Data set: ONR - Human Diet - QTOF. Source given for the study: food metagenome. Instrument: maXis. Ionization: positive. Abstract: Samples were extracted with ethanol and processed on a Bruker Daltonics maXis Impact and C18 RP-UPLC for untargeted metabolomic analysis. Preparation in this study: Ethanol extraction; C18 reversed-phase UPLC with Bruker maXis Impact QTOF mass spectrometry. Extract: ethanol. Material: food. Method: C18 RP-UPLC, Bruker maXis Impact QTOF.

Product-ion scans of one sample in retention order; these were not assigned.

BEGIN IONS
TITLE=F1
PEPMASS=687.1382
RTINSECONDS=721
615.4977 11
616.5024 18
617.5027 3
685.4412 55
687.1375 100
END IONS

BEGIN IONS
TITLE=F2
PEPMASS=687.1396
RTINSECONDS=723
615.4996 7
616.5022 12
617.5073 3
685.4377 41
687.1384 100
END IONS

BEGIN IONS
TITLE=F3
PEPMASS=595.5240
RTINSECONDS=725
130.0687 10
132.0446 4
159.0925 80
160.0774 100
161.0797 15
177.1026 71
178.1074 15
310.3203 6
311.3121 4
419.4280 7
577.5113 35
578.5182 10
595.5219 27
END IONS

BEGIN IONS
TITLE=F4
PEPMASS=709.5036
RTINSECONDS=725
641.5146 100
642.5193 44
643.5241 14
END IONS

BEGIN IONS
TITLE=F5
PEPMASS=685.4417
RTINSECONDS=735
107.9693 5
447.2965 3
615.4951 3
681.7456 3
683.4341 4
685.4378 100
END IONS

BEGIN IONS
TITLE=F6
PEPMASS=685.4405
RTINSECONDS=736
123.0423 3
323.1492 2
615.4985 2
683.3549 2
685.4415 100
END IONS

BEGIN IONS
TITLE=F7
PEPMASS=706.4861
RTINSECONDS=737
193.0899 2
505.3815 3
641.5111 8
703.5429 7
704.5491 2
706.4863 100
END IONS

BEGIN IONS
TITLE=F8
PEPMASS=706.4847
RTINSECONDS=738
117.0937 1
197.0786 1
365.1100 2
438.2847 3
467.3108 1
641.5139 7
642.5264 2
686.8033 2
703.4733 2
703.5584 2
704.5482 2
706.4872 100
END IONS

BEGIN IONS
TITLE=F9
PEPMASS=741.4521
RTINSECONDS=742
158.9652 9
383.3204 16
384.3228 9
405.3009 11
439.3824 9
461.3614 8
462.3697 6
605.4787 100
606.4822 48
607.4868 9
END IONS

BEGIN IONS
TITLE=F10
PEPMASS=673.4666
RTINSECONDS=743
383.3181 19
405.2965 9
439.3824 9
605.4783 100
606.4866 31
607.4780 6
END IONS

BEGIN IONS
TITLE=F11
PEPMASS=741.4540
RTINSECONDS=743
383.3233 9
405.3021 13
439.3824 8
461.3628 5
605.4790 100
606.4829 38
607.4889 7
END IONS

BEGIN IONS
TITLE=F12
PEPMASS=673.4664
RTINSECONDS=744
183.1750 5
383.3171 12
405.2989 11
439.3833 6
440.3842 9
461.3586 9
605.4786 100
606.4806 47
607.4765 12
END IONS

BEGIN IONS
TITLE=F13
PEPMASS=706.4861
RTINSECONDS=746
193.0839 1
438.2922 1
505.3394 1
703.5521 3
704.5007 1
704.5510 1
706.4863 100
END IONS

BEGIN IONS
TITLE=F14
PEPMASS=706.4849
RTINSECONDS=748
409.2638 1
447.2868 1
703.5494 4
704.5628 2
706.4857 100
END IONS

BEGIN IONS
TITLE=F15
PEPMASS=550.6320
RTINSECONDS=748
123.0440 1
223.0983 1
282.2817 2
298.3495 4
307.1518 2
547.3937 2
548.6171 2
550.6303 100
END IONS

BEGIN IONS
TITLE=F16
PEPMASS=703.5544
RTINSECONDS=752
123.0424 23
186.1269 16
321.2451 29
438.7966 17
496.3289 26
703.5504 100
END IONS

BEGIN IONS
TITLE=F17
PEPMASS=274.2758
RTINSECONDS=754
88.0768 5
106.0868 8
133.9312 12
151.9429 8
212.2389 6
230.2507 6
254.2455 5
256.2643 18
274.2762 100
END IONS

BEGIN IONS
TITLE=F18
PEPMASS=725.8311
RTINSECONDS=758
132.9891 3
197.0828 3
591.4956 7
592.4999 4
685.4429 25
686.4426 10
706.4810 5
706.8171 4
725.8320 100
END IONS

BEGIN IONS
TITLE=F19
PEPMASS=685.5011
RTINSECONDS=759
90.9773 5
617.5125 100
618.5137 41
619.5179 9
END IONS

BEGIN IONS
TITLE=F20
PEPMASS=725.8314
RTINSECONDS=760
685.4357 11
686.4377 8
725.8309 100
END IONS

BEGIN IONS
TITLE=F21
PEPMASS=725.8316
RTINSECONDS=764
438.2904 1
643.5132 1
685.4366 8
686.4409 4
725.8325 100
END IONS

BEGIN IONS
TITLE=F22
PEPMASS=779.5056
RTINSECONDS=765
184.0738 10
643.5312 100
644.5325 39
645.5328 13
725.5037 5
725.8358 13
726.4926 5
END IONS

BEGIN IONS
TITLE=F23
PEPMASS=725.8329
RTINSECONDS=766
157.1023 1
409.7690 1
447.2945 1
496.8440 1
591.4908 1
685.4373 8
686.4418 4
687.4408 1
725.8322 100
END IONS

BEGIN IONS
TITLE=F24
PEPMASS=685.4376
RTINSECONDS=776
123.0392 6
158.9624 6
217.1029 7
685.4418 100
END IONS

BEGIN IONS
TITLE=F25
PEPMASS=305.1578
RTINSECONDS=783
303.1419 20
305.1582 100
END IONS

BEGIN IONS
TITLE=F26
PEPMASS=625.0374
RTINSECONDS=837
477.9895 4
540.0060 11
622.0286 100
623.0322 17
END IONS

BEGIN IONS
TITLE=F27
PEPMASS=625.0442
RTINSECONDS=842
477.9976 4
540.0148 12
622.0378 100
623.0413 18
END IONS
